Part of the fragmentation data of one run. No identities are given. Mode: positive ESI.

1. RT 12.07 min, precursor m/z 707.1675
> Peak: 75.043 / 2.1
> Peak: 224.059 / 2.4
> Peak: 283.103 / 3.1
> Peak: 299.035 / 4.6
> Peak: 356.074 / 2.4
> Peak: 360.033 / 3.2
> Peak: 361.027 / 3.1
> Peak: 371.090 / 2.1
> Peak: 372.116 / 2.1
> Peak: 391.113 / 3.7
> Peak: 430.088 / 4.5
> Peak: 445.113 / 2.1
> Peak: 446.128 / 2.1
> Peak: 448.121 / 6.4
> Peak: 448.703 / 2.1
> Peak: 456.964 / 2.2
> Peak: 458.817 / 2.2
> Peak: 478.947 / 2.0
> Peak: 488.014 / 1.9
> Peak: 493.112 / 2.2
> Peak: 537.323 / 2.6
> Peak: 538.965 / 2.0
> Peak: 651.329 / 2.2
> Peak: 654.779 / 2.6
> Peak: 657.541 / 2.0
> Peak: 661.888 / 1.9
> Peak: 705.541 / 2.4
> Peak: 707.166 / 100.0

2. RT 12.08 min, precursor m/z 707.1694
> Peak: 172.981 / 4.9
> Peak: 196.869 / 6.4
> Peak: 202.895 / 4.9
> Peak: 210.927 / 4.9
> Peak: 223.067 / 6.7
> Peak: 226.052 / 5.8
> Peak: 250.975 / 7.3
> Peak: 265.011 / 15.2
> Peak: 266.987 / 7.6
> Peak: 268.985 / 6.7
> Peak: 299.059 / 6.4
> Peak: 360.040 / 6.4
> Peak: 371.824 / 4.0
> Peak: 413.810 / 3.3
> Peak: 413.900 / 6.7
> Peak: 439.227 / 3.6
> Peak: 442.086 / 4.9
> Peak: 465.228 / 6.7
> Peak: 508.006 / 4.0
> Peak: 518.631 / 4.9
> Peak: 541.345 / 3.6
> Peak: 549.660 / 4.3
> Peak: 700.264 / 4.0
> Peak: 707.168 / 100.0

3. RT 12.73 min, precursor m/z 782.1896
> Peak: 190.905 / 1.8
> Peak: 193.005 / 1.8
> Peak: 207.030 / 2.0
> Peak: 285.009 / 1.8
> Peak: 285.797 / 2.0
> Peak: 287.082 / 1.6
> Peak: 296.162 / 2.9
> Peak: 299.067 / 2.3
> Peak: 331.226 / 1.8
> Peak: 355.070 / 1.8
> Peak: 363.020 / 1.9
> Peak: 372.062 / 1.9
> Peak: 373.107 / 5.6
> Peak: 374.102 / 2.9
> Peak: 375.118 / 1.8
> Peak: 415.039 / 1.8
> Peak: 431.087 / 2.4
> Peak: 446.739 / 2.5
> Peak: 447.131 / 1.8
> Peak: 502.672 / 2.0
> Peak: 505.100 / 2.7
> Peak: 508.170 / 1.8
> Peak: 528.114 / 1.7
> Peak: 558.901 / 1.7
> Peak: 640.172 / 1.9
> Peak: 696.990 / 1.8
> Peak: 779.497 / 2.7
> Peak: 782.192 / 100.0

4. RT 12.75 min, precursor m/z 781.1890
> Peak: 168.047 / 1.2
> Peak: 169.055 / 1.4
> Peak: 223.064 / 1.2
> Peak: 225.036 / 1.7
> Peak: 225.057 / 1.6
> Peak: 278.101 / 1.4
> Peak: 283.047 / 1.7
> Peak: 285.013 / 2.8
> Peak: 297.078 / 1.6
> Peak: 297.102 / 1.5
> Peak: 299.066 / 1.2
> Peak: 301.063 / 1.7
> Peak: 342.008 / 1.1
> Peak: 357.075 / 1.2
> Peak: 359.024 / 2.2
> Peak: 360.026 / 1.5
> Peak: 371.099 / 3.5
> Peak: 372.101 / 3.3
> Peak: 375.091 / 2.0
> Peak: 429.124 / 1.3
> Peak: 432.092 / 1.4
> Peak: 445.143 / 1.1
> Peak: 446.122 / 1.4
> Peak: 447.116 / 2.2
> Peak: 469.317 / 1.3
> Peak: 504.107 / 1.2
> Peak: 506.099 / 1.2
> Peak: 781.185 / 100.0

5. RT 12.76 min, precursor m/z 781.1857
> Peak: 125.032 / 2.8
> Peak: 167.062 / 2.7
> Peak: 189.961 / 2.6
> Peak: 209.964 / 3.0
> Peak: 226.053 / 2.6
> Peak: 233.114 / 2.6
> Peak: 264.963 / 2.5
> Peak: 269.001 / 3.0
> Peak: 285.961 / 3.0
> Peak: 286.014 / 4.8
> Peak: 299.060 / 3.0
> Peak: 300.064 / 3.3
> Peak: 301.064 / 3.5
> Peak: 356.068 / 3.0
> Peak: 357.059 / 5.0
> Peak: 360.035 / 3.2
> Peak: 371.096 / 5.1
> Peak: 372.100 / 3.9
> Peak: 373.099 / 3.5
> Peak: 374.098 / 2.6
> Peak: 428.861 / 3.1
> Peak: 446.129 / 3.4
> Peak: 447.125 / 5.1
> Peak: 451.240 / 3.1
> Peak: 522.877 / 2.8
> Peak: 701.287 / 2.7
> Peak: 779.502 / 6.1
> Peak: 781.187 / 100.0

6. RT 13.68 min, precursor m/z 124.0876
> Peak: 83.059 / 7.5
> Peak: 124.087 / 100.0

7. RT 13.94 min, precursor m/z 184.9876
> Peak: 114.953 / 9.3
> Peak: 117.978 / 9.7
> Peak: 119.981 / 13.9
> Peak: 128.065 / 11.1
> Peak: 132.968 / 33.3
> Peak: 133.973 / 14.4
> Peak: 139.992 / 7.9
> Peak: 140.993 / 11.1
> Peak: 142.953 / 11.1
> Peak: 143.959 / 31.0
> Peak: 144.116 / 13.9
> Peak: 144.965 / 13.9
> Peak: 145.956 / 7.4
> Peak: 160.082 / 7.9
> Peak: 161.972 / 100.0
> Peak: 162.937 / 12.0
> Peak: 162.969 / 10.2
> Peak: 163.986 / 6.5
> Peak: 171.976 / 17.1
> Peak: 173.988 / 7.4
> Peak: 179.986 / 14.8
> Peak: 182.967 / 17.6

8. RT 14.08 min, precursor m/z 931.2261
> Peak: 223.073 / 4.3
> Peak: 282.075 / 3.4
> Peak: 295.892 / 3.0
> Peak: 300.065 / 4.6
> Peak: 357.067 / 3.9
> Peak: 373.097 / 3.9
> Peak: 401.126 / 3.9
> Peak: 431.092 / 4.3
> Peak: 511.212 / 3.4
> Peak: 771.586 / 3.1
> Peak: 929.227 / 100.0
> Peak: 931.226 / 83.5

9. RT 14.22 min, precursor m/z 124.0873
> Peak: 83.059 / 1.3
> Peak: 124.087 / 100.0

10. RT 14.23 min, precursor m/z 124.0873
> Peak: 123.054 / 1.2
> Peak: 123.092 / 10.2
> Peak: 123.966 / 22.6
> Peak: 124.038 / 13.7
> Peak: 124.086 / 100.0

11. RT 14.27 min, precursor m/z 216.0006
> Peak: 87.978 / 53.5
> Peak: 90.978 / 6.3
> Peak: 132.057 / 7.4
> Peak: 148.928 / 4.4
> Peak: 173.990 / 100.0
> Peak: 216.004 / 10.7

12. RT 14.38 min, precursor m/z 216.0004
> Peak: 80.947 / 5.1
> Peak: 87.976 / 45.9
> Peak: 90.977 / 4.6
> Peak: 162.098 / 3.3
> Peak: 162.988 / 4.3
> Peak: 170.963 / 4.6
> Peak: 173.989 / 100.0
> Peak: 192.902 / 3.1
> Peak: 194.111 / 3.9
> Peak: 197.990 / 4.1
> Peak: 200.099 / 5.7
> Peak: 216.000 / 27.4

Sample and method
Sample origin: Citrus medica
Instrument: maXis 4G
Strain: Citron
Extract: ethanol
Material: leaf
Data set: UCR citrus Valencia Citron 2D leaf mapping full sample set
